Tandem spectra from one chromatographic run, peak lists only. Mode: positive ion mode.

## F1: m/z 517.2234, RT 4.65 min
84.0440 7%
110.0608 5%
121.1000 5%
124.0745 16%
142.9382 100%
144.9351 8%
148.0034 13%
160.9480 6%
171.1150 7%
213.1577 9%
314.1263 5%
323.1335 48%
326.1374 5%
356.2631 6%
397.2016 5%
420.0909 7%
451.2425 7%
468.2085 6%
500.3172 6%
502.2644 12%
515.2155 8%
515.3841 6%

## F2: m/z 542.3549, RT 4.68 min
119.0864 7%
121.1017 6%
135.1191 7%
219.1776 5%
239.1807 6%
253.2008 6%
254.2059 6%
319.2392 6%
349.2878 11%
367.2977 11%
465.2573 7%
483.2633 15%
486.2980 6%
488.3229 14%
489.3130 7%
506.3352 8%
508.3512 52%
509.3454 10%
524.3426 8%
526.3654 100%
527.3657 28%
542.3585 9%

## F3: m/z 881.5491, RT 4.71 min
303.1702 6%
355.2617 23%
356.2690 8%
357.2822 7%
373.2752 100%
374.2793 17%
387.2534 5%
389.2809 4%
391.2810 5%
405.2736 4%
431.2773 6%
453.2334 22%
471.2422 7%
473.3390 6%
477.3132 5%
484.3034 5%
550.7988 4%
631.3172 11%
752.3618 5%
879.4563 17%

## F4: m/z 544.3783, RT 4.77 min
89.0621 2%
109.0757 2%
124.0807 2%
162.1115 2%
164.9211 2%
170.0913 7%
206.0802 3%
395.0460 2%
404.1998 2%
419.2194 2%
464.3688 4%
508.3533 47%
509.3568 22%
510.3607 3%
525.3380 2%
526.2984 2%
526.3658 56%
527.3668 22%
528.3705 6%
529.3665 2%
542.3115 5%
544.3743 100%

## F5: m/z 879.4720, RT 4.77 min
303.1662 6%
467.2256 6%
481.1999 5%
496.2895 5%
507.2316 5%
563.7981 5%
571.1561 6%
631.3120 28%
632.3164 10%
877.4447 5%
879.4653 100%

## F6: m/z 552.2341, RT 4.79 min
158.0919 3%
175.1186 4%
393.2100 4%
395.2245 19%
396.2305 7%
411.2219 10%
413.2365 29%
414.2426 10%
429.2291 5%
431.2449 11%
432.2430 4%
447.2434 4%
493.1910 16%
494.1934 4%
496.3558 5%
509.1883 4%
511.2012 15%
512.2083 3%
527.1992 4%
531.3882 3%
549.4008 100%
550.4056 35%

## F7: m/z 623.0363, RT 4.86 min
125.9904 4%
331.9530 11%
351.9617 6%
353.9581 4%
373.9644 4%
391.9758 4%
393.9700 12%
413.9776 10%
415.9734 13%
455.9864 18%
457.9868 6%
468.2154 5%
475.9925 19%
477.9897 32%
478.9857 5%
540.0069 92%
541.0115 14%
558.0191 37%
621.4165 5%
623.0315 100%

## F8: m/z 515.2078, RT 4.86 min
89.0589 3%
105.0696 3%
109.1011 3%
124.0775 5%
142.9380 56%
162.1110 20%
163.1148 5%
285.2163 4%
313.1623 3%
322.9196 3%
355.1691 3%
395.2553 100%
396.2614 29%
397.2564 11%
417.2418 8%
418.2441 3%
432.2722 4%
434.2457 3%
435.2462 15%
436.2463 5%
457.2001 4%

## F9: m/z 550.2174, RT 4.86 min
355.2609 4%
395.2480 5%
411.2198 29%
412.2248 7%
413.2316 6%
427.2140 5%
429.2315 23%
430.2330 9%
447.2415 87%
448.2434 16%
465.2541 4%
493.2012 4%
509.1905 54%
510.1904 12%
511.1921 5%
527.1977 100%
528.1994 31%
529.2037 6%
545.2126 31%
546.2062 8%
547.2100 5%
547.3600 4%

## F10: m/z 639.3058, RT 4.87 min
133.0841 20%
192.1025 10%
209.1274 20%
217.1241 10%
223.1088 20%
288.1492 10%
301.1563 86%
302.1590 15%
305.1551 7%
328.1349 8%
329.1508 15%
331.1608 8%
371.1555 7%
413.1741 23%
429.1691 54%
430.1703 23%
431.1792 100%
432.1868 29%
516.2329 31%
517.2510 8%
571.1537 8%
639.3125 15%

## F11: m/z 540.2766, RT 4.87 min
89.0606 6%
103.0378 13%
124.0782 7%
162.1125 100%
163.1129 6%
164.9218 7%
173.0991 5%
215.1213 5%
254.1129 6%
271.2123 7%
301.1505 6%
337.1580 11%
379.1660 13%
417.2462 6%
445.2276 6%
482.2018 7%
520.2413 11%
526.2969 6%
538.2570 38%

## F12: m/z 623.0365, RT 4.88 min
89.0604 10%
133.0851 7%
177.1114 4%
289.9431 5%
331.9521 5%
351.9612 6%
393.9682 10%
395.9669 4%
413.9815 9%
415.9709 11%
455.9901 13%
468.2149 5%
475.9955 10%
477.9881 35%
540.0052 72%
541.0122 7%
558.0155 23%
559.0170 4%
623.0319 100%

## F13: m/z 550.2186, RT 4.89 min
133.0852 5%
145.1014 5%
353.2530 5%
393.2071 12%
411.2208 36%
412.2212 14%
429.2350 33%
430.2312 9%
447.2417 100%
448.2448 25%
449.2446 5%
463.2335 7%
481.2547 6%
509.1924 52%
510.1870 11%
511.1930 6%
527.1978 85%
528.2016 29%
529.2005 10%
545.2065 24%
546.2111 9%
547.3560 9%

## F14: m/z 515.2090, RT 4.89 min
102.0668 5%
142.9386 81%
159.1177 4%
161.1341 4%
162.1125 94%
163.1178 11%
181.0836 4%
252.1379 4%
313.1568 4%
354.2495 5%
395.2554 100%
396.2608 21%
397.2600 6%
417.2368 5%
433.2272 4%
435.2343 8%
437.2448 5%
447.1717 4%
457.2006 4%
458.2094 4%
512.1935 4%
515.2030 6%

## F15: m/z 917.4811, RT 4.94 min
303.1670 5%
357.2813 11%
358.2818 11%
429.2556 7%
448.2921 6%
515.2145 6%
517.2222 24%
529.2171 13%
543.1903 30%
544.1936 6%
544.2621 7%
559.1864 9%
561.2014 35%
562.2009 9%
579.2068 8%
580.2194 6%
721.4022 5%
819.5076 12%
821.5194 8%
915.4650 7%
917.4729 100%

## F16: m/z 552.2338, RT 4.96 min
107.0862 4%
136.9219 6%
303.1347 4%
357.2803 7%
383.0900 4%
395.2260 45%
396.2287 12%
413.2361 100%
414.2404 28%
431.2482 35%
432.2464 9%
447.2420 6%
449.2565 20%
450.2578 8%
493.1938 45%
494.1976 13%
511.2041 74%
512.2077 19%
513.2108 4%
529.2169 43%
530.2136 14%
547.2230 12%

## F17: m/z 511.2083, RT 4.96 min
100.0751 39%
119.0850 8%
131.0589 8%
135.1173 13%
147.1199 9%
199.1448 8%
209.1311 9%
211.1463 10%
277.1003 8%
319.2448 9%
337.2532 17%
395.2238 50%
396.2281 22%
411.2251 8%
413.2365 100%
414.2376 27%
431.2519 34%
432.2411 8%
449.2670 21%
454.3250 13%
455.3354 10%
493.1904 30%

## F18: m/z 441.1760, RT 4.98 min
84.0438 2%
91.0536 3%
117.0684 4%
130.0495 2%
147.1174 1%
148.0631 3%
195.1183 3%
196.1112 30%
197.1163 4%
224.1079 7%
252.1384 100%
253.1416 16%
254.1465 2%

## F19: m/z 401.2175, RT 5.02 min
125.0846 7%
194.9560 5%
197.1369 5%
231.0821 56%
398.3414 64%
399.3497 18%
401.2141 100%

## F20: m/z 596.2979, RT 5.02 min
89.0552 2%
133.0818 2%
180.1025 7%
254.1441 2%
301.1531 3%
303.1669 4%
343.1691 2%
344.1818 2%
408.2032 2%
413.2660 4%
512.2054 3%
537.2283 3%
544.3459 3%
560.2779 2%
560.3379 3%
577.2606 2%
578.2827 4%
579.2804 3%
593.3182 3%
594.2752 5%
594.3386 23%
596.2938 100%

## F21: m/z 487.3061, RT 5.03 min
119.0863 6%
145.1016 7%
162.1132 14%
163.1162 9%
220.9298 7%
225.8823 5%
341.1455 6%
355.2679 8%
372.9576 5%
412.3222 6%
425.3116 6%
436.2684 6%
468.3164 18%
469.3234 12%
487.3029 100%

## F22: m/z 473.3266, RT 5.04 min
81.0679 6%
159.1198 6%
169.1000 5%
187.1541 7%
197.1517 7%
250.1782 6%
305.1553 5%
396.8727 5%
402.1054 5%
431.2801 5%
454.2920 6%
471.3009 8%
473.3205 100%

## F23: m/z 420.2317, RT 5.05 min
109.1032 2%
124.0753 3%
130.0658 20%
131.0677 3%
136.0740 2%
160.0698 2%
164.0709 4%
166.0862 27%
167.0892 3%
180.1020 11%
183.1176 2%
197.1452 2%
222.1149 4%
235.1208 4%
236.1313 6%
255.2064 2%
277.1346 9%
280.1253 4%
294.1399 2%
295.1452 100%
296.1469 23%
297.1512 5%

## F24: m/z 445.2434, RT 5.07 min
81.0695 5%
84.0793 6%
117.0710 5%
121.1047 7%
188.0689 17%
189.0767 5%
217.1050 6%
224.1058 5%
227.1388 5%
230.1970 6%
249.1611 4%
252.1375 16%
253.1373 8%
275.1100 95%
276.1081 8%
313.1511 9%
317.1269 12%
387.2397 14%
427.2389 5%
442.2076 6%
443.2068 7%
445.2403 100%

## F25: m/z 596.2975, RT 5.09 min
133.0851 5%
142.9377 3%
166.0869 2%
180.1009 4%
218.9540 3%
249.1124 3%
303.1743 3%
343.1656 2%
344.1722 3%
356.1407 2%
417.1369 2%
511.2100 3%
523.2189 3%
559.3229 2%
560.2712 2%
571.2573 2%
578.2896 12%
579.2852 3%
593.3446 2%
593.3926 3%
594.3522 3%
596.2933 100%

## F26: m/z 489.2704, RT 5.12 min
80.9493 2%
100.0773 6%
109.1006 2%
163.1101 2%
171.1208 2%
259.1678 2%
261.1331 7%
315.1062 2%
319.1369 45%
320.1519 3%
339.2648 3%
427.2079 2%
431.1925 2%
431.2584 8%
432.2624 4%
445.2418 2%
447.2420 2%
471.2547 3%
471.3133 2%
486.3084 2%
487.3051 3%
489.2676 100%

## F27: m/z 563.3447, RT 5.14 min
159.0615 1%
245.0516 3%
349.1833 1%
358.2819 2%
385.3167 1%
393.2101 13%
394.2153 2%
398.9838 2%
411.2110 3%
511.1936 1%
561.3408 2%
563.3399 100%

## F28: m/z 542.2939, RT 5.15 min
67.0529 6%
87.0301 6%
162.1123 100%
163.1176 10%
164.9181 6%
166.0494 8%
197.1523 10%
296.2383 5%
301.1555 5%
303.1738 5%
398.2682 7%
440.3135 12%
441.3362 5%
477.2904 6%
483.2225 13%
484.2171 6%
504.3047 8%
527.2733 5%
539.3309 6%
539.3928 5%

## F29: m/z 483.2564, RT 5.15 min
103.0409 1%
105.0685 1%
162.1123 65%
163.1151 5%
164.1492 1%
197.1525 2%
210.1283 4%
211.1302 9%
238.1223 2%
239.1253 1%
255.1078 1%
266.1542 55%
267.1574 100%
268.1586 15%
269.1621 4%
315.1238 1%
322.1478 1%
340.1547 1%
408.9896 1%
424.1866 5%
425.1788 1%
467.3158 1%

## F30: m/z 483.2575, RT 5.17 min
121.1037 2%
149.1369 3%
162.1129 52%
163.1145 4%
210.1270 5%
211.1313 5%
239.1258 2%
256.2160 2%
266.1546 58%
267.1569 100%
268.1584 23%
269.1642 3%
299.1756 2%
322.1468 3%
357.1807 2%
424.1805 5%
425.3003 4%
429.2883 2%
469.2845 6%

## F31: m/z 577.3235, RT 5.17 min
142.9375 9%
164.9208 19%
253.1508 3%
301.1453 3%
350.1810 2%
397.2818 3%
407.1852 11%
453.2768 2%
493.1889 2%
504.3529 2%
515.1744 6%
516.1761 3%
519.3149 5%
520.3208 3%
533.1849 13%
534.1849 3%
551.1930 16%
552.2024 3%
557.2342 3%
575.2885 2%
575.3313 2%
577.3199 100%

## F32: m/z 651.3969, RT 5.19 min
89.0610 2%
198.1579 3%
339.2781 2%
395.2294 2%
413.2313 3%
414.2442 2%
431.1722 2%
481.2675 3%
511.2005 4%
529.2242 3%
548.2402 2%
563.8222 2%
571.1788 2%
585.1702 2%
631.8930 2%
648.1262 2%
651.3943 100%

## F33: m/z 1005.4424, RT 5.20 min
262.8866 7%
357.2787 6%
397.2739 4%
517.2460 5%
531.3055 4%
587.2953 5%
631.1541 100%
632.1589 30%
633.1466 21%
634.1484 6%
635.1362 7%
637.1619 7%
637.8425 4%
650.1723 5%
909.5145 4%
1005.4400 18%

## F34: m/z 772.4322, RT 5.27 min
128.0496 4%
180.1012 35%
181.1062 20%
204.0520 5%
299.0803 7%
303.1727 96%
304.1743 18%
345.1799 12%
357.1802 96%
358.1210 5%
358.1848 36%
359.1828 9%
360.1877 6%
449.6846 4%
482.2651 100%
483.2677 19%
537.2502 5%
558.9586 5%
647.3481 26%
648.3487 9%
732.6241 4%
747.4244 4%

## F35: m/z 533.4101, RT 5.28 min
104.1060 3%
116.0726 3%
158.0932 6%
175.1157 3%
184.0726 9%
231.1745 3%
323.2728 5%
341.2940 3%
342.2959 4%
397.2744 3%
432.2797 2%
448.1322 2%
456.3491 2%
459.2755 3%
465.2631 3%
495.1369 3%
498.3705 5%
513.3383 3%
518.3221 2%
530.3392 15%
531.3528 15%
533.4069 100%

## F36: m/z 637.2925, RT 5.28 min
99.9886 7%
177.1153 8%
191.1219 7%
207.1171 6%
257.1258 9%
288.1443 7%
301.1535 100%
302.1570 20%
303.1332 20%
328.1423 10%
329.1457 11%
385.1735 7%
401.1778 8%
413.1717 18%
429.1638 35%
430.1675 17%
431.1815 48%
481.2596 6%
516.2321 18%
517.2461 9%
593.3070 7%
637.2836 41%

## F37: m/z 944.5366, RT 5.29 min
129.0541 9%
141.0177 9%
147.0669 10%
159.0277 6%
163.0602 9%
177.0410 12%
207.1734 5%
217.1955 6%
287.0737 6%
305.0855 10%
309.1183 9%
315.2678 5%
383.3330 9%
405.3507 9%
423.3635 95%
424.3624 23%
441.3718 100%
442.3770 30%
599.3959 23%
600.3937 6%
617.4100 8%
797.4648 6%

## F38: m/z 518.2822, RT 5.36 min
180.1019 2%
395.2276 26%
396.2261 8%
397.2751 2%
413.2369 71%
414.2380 16%
415.2401 5%
431.2465 90%
432.2495 30%
433.2579 4%
449.2569 85%
450.2610 23%
451.2662 4%
467.2675 100%
468.2734 28%
469.2751 4%
477.2495 2%
485.2821 4%
486.3283 2%
515.3751 2%
516.3300 8%
516.3766 2%

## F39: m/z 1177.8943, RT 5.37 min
339.2687 4%
357.2790 100%
358.2826 26%
359.2851 4%
375.2896 27%
376.2926 8%
749.5728 4%
750.5739 2%
767.5806 2%
768.5848 1%
785.5948 1%

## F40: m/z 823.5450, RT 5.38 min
357.2795 66%
358.2820 17%
413.2393 13%
414.2377 4%
431.2464 44%
432.2516 10%
433.2499 5%
449.2581 54%
450.2646 14%
451.2580 3%
467.2685 86%
468.2722 26%
469.2716 4%
485.2775 3%
769.5041 5%
770.5050 3%
787.5179 21%
788.5183 6%
805.5300 16%
806.5323 10%
807.5336 4%
823.5386 100%

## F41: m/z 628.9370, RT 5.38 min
175.1478 1%
193.1200 1%
201.1635 1%
221.1510 1%
247.1703 1%
321.2591 1%
339.2672 3%
355.2639 2%
357.2790 100%
358.2816 25%
359.2862 4%
375.2893 1%
395.2227 1%
413.2362 8%
414.2394 3%
431.2467 13%
432.2474 3%
449.2584 13%
450.2630 4%
467.2682 2%
508.2118 1%

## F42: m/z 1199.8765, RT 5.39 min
357.2790 18%
358.2818 6%
413.2665 2%
415.2822 100%
416.2858 29%
417.2894 4%
433.2909 2%
611.4260 2%
611.9298 2%
615.3141 2%
777.5510 1%
786.5507 1%
787.0548 1%
787.5176 3%
788.5226 2%
795.5652 2%
804.5665 2%
805.0688 3%
805.5656 2%
807.5743 15%
808.5800 9%
809.5783 2%

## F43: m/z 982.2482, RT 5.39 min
339.2684 3%
357.2791 100%
358.2823 25%
359.2881 4%
375.2898 47%
376.2946 12%
377.2983 3%
392.2848 2%
562.4276 2%
562.9236 2%
571.4309 3%
571.9378 2%
580.4374 3%
589.4523 2%
615.3159 3%
749.5740 15%
750.5765 7%
751.5778 2%
767.5792 9%
768.5894 6%
785.5935 5%
786.5937 3%

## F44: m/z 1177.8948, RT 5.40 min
339.2690 4%
357.2791 100%
358.2831 26%
359.2857 3%
373.2731 1%
375.2899 30%
376.2939 8%
377.2962 1%
391.2859 1%
749.5709 5%
750.5776 3%
767.5844 2%
768.5850 2%
785.5923 2%

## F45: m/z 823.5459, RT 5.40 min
303.1712 7%
357.2775 57%
358.2831 14%
367.2433 9%
368.2471 5%
413.2380 8%
431.2526 47%
432.2574 14%
433.2468 5%
433.2830 6%
449.2582 56%
450.2628 13%
467.2699 94%
468.2718 28%
492.1885 5%
787.5276 7%
788.5179 6%
805.5312 18%
806.5267 10%
819.4487 8%
820.4525 6%
823.5389 100%

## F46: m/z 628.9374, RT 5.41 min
161.1319 2%
175.1486 2%
203.1786 2%
207.1427 2%
215.1889 2%
261.1893 2%
275.1996 2%
303.1752 2%
339.2684 5%
357.2795 100%
358.2826 26%
359.2842 3%
413.2374 8%
414.2361 3%
431.2463 11%
432.2451 2%
449.2554 12%
450.2589 3%
467.2625 4%
474.1834 5%
492.1869 10%
508.2129 4%

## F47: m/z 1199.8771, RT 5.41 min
149.1312 1%
357.2803 6%
358.2852 2%
387.2465 1%
411.2609 1%
413.2748 2%
415.2834 100%
416.2850 25%
417.2894 5%
433.2919 3%
457.3198 1%
593.3380 1%
615.3120 3%
788.5098 1%
804.5695 1%
805.5553 1%
807.5790 15%
808.5738 6%
809.5806 1%

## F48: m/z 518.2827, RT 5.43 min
180.1019 5%
215.1797 3%
349.1241 3%
395.2265 25%
396.2310 5%
401.3449 4%
413.2360 47%
414.2440 12%
415.2485 3%
431.2469 83%
432.2524 25%
435.2374 3%
449.2565 89%
450.2587 28%
451.2573 4%
459.3029 4%
465.2481 3%
466.2604 4%
467.2681 100%
468.2706 26%
469.2750 6%
485.2721 5%

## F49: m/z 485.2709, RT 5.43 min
85.0295 1%
102.0915 2%
103.0382 4%
135.1153 3%
146.0253 1%
147.1176 1%
149.1307 1%
161.1317 3%
162.1120 100%
163.1172 7%
164.1147 3%
187.1458 1%
190.0193 2%
220.1688 1%
282.1551 1%
324.1614 11%
325.1667 2%
342.1730 3%
409.1832 1%
426.1977 12%
427.2002 2%
437.2613 6%

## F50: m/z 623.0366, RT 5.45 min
331.9547 5%
393.9723 8%
413.9767 5%
415.9690 6%
455.9876 12%
475.9949 10%
477.9904 27%
493.1943 5%
540.0051 74%
541.0128 7%
558.0159 16%
623.0320 100%

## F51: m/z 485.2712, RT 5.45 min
90.9763 6%
91.0564 4%
103.0398 5%
129.0678 3%
137.1327 4%
140.0680 3%
145.0990 4%
162.1120 100%
163.1176 12%
185.1309 3%
186.9246 4%
189.1600 3%
278.1606 4%
282.1505 3%
324.1652 6%
347.1485 3%
426.1973 4%
431.2425 3%
437.2614 8%
471.2945 5%

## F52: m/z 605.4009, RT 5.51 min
309.2551 4%
315.1354 4%
327.2680 11%
337.2495 10%
355.2623 41%
356.2648 18%
357.2743 6%
373.2736 37%
374.2735 9%
391.2845 100%
392.2866 28%
393.3055 5%
401.2522 10%
401.7565 6%
410.2579 13%
410.7676 11%
411.2700 11%
413.2550 4%
414.2710 5%
419.2639 4%
465.2551 6%
603.3183 4%

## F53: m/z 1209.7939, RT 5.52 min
413.2663 5%
435.2466 2%
624.8787 1%
817.4844 1%
819.5098 100%
819.6241 1%
820.0111 1%
820.5134 43%
821.5175 23%
822.5212 6%
823.4935 2%
825.5239 3%
837.5167 1%
1209.7795 3%

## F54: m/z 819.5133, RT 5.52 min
355.2740 2%
356.2714 2%
368.2793 2%
373.2737 2%
391.2845 4%
413.2560 2%
425.2089 2%
429.2347 5%
435.2473 4%
447.2485 7%
448.2451 2%
465.2521 27%
466.2662 5%
467.2566 2%
606.8607 2%
616.3699 2%
624.3668 7%
624.8641 4%
625.3667 2%
659.1246 2%
803.5156 2%
819.5078 100%

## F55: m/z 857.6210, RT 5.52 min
327.2686 5%
355.2628 17%
356.2852 4%
373.2729 35%
374.2784 16%
391.2841 51%
392.2892 14%
413.3061 91%
414.2689 5%
414.3093 22%
415.3133 5%
429.3062 5%
431.3161 100%
432.3202 25%
433.3203 9%
435.2506 10%
469.2904 14%
471.2296 9%
471.3068 9%
819.5092 29%
820.5134 15%
821.5272 9%

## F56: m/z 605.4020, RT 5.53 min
337.2521 13%
338.2598 4%
355.2648 49%
356.2670 19%
357.2759 10%
373.2721 25%
374.2782 8%
389.2599 4%
391.2831 100%
392.2883 26%
393.2581 4%
393.2883 9%
401.2521 11%
401.7659 5%
411.2524 4%
413.2599 6%
429.2300 5%
447.2456 9%
465.2567 23%
466.2591 6%
497.2206 4%
579.2191 4%

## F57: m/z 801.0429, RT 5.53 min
355.2646 1%
373.2714 1%
391.2839 10%
392.2886 2%
408.3089 1%
413.2661 100%
414.2702 16%
415.2769 2%

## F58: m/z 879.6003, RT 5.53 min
355.2617 3%
391.2813 7%
413.2645 11%
414.2726 4%
437.3383 4%
466.2927 4%
474.3642 7%
486.3090 5%
486.8133 3%
487.2937 4%
489.3187 100%
490.3206 32%
491.2776 3%
491.3290 19%
507.3274 6%
545.2092 9%
819.5125 11%
821.5131 3%
838.9955 3%
841.4897 3%
842.4935 3%
877.5536 4%

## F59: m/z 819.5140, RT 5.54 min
143.0148 2%
355.2614 2%
413.2712 3%
416.2731 2%
429.2321 6%
430.2364 2%
435.2460 2%
447.2417 14%
448.2160 2%
465.2502 44%
466.2565 11%
467.2572 2%
615.3625 3%
624.3806 3%
624.8729 2%
625.3713 4%
699.3386 2%
804.5263 2%
819.5103 100%

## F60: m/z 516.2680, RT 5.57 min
145.1317 11%
395.2289 23%
413.2364 76%
414.2416 12%
416.2827 4%
429.2268 17%
430.2317 6%
431.2472 100%
432.2480 22%
433.2654 5%
447.2387 25%
448.2392 4%
449.2563 68%
450.2607 12%
465.2528 52%
466.2549 20%
467.2696 13%
468.2841 4%
483.3947 12%
495.2629 5%
513.3171 6%
514.3454 4%

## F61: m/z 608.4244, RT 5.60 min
337.2525 3%
339.2674 3%
355.2624 13%
356.2695 3%
357.2789 100%
358.2816 27%
359.2858 4%
373.2727 13%
374.2778 4%
391.2839 5%
401.2534 3%
410.2575 9%
410.7607 3%
413.2390 3%
413.2644 3%
415.2794 8%
429.2315 7%
431.2432 4%
432.2468 3%
447.2418 9%
448.2456 4%
449.2555 3%

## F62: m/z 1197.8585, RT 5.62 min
357.2780 2%
391.2836 2%
413.2659 11%
414.2686 3%
415.2819 100%
416.2854 26%
417.2886 4%
803.5433 3%
804.5414 2%
805.5587 25%
806.5630 13%
807.5703 11%
808.5754 5%
809.5784 1%

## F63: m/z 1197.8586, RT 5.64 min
357.2774 3%
373.2746 1%
391.2856 2%
413.2658 13%
414.2681 4%
415.2819 100%
416.2856 24%
417.2860 4%
803.5450 2%
805.5582 27%
806.5623 14%
807.5675 14%
808.5717 6%
809.5669 2%

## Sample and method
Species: Homo sapiens
Mass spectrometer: maXis
Study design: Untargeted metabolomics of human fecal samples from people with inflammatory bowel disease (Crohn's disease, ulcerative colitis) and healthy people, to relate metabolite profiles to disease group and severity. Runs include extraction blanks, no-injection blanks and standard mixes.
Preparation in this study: Fecal extracts analysed by C18 reversed-phase UHPLC coupled to a high-resolution Q-Exactive mass spectrometer.
This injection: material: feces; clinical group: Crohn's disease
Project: IBD Severity Part 2 Human Samples
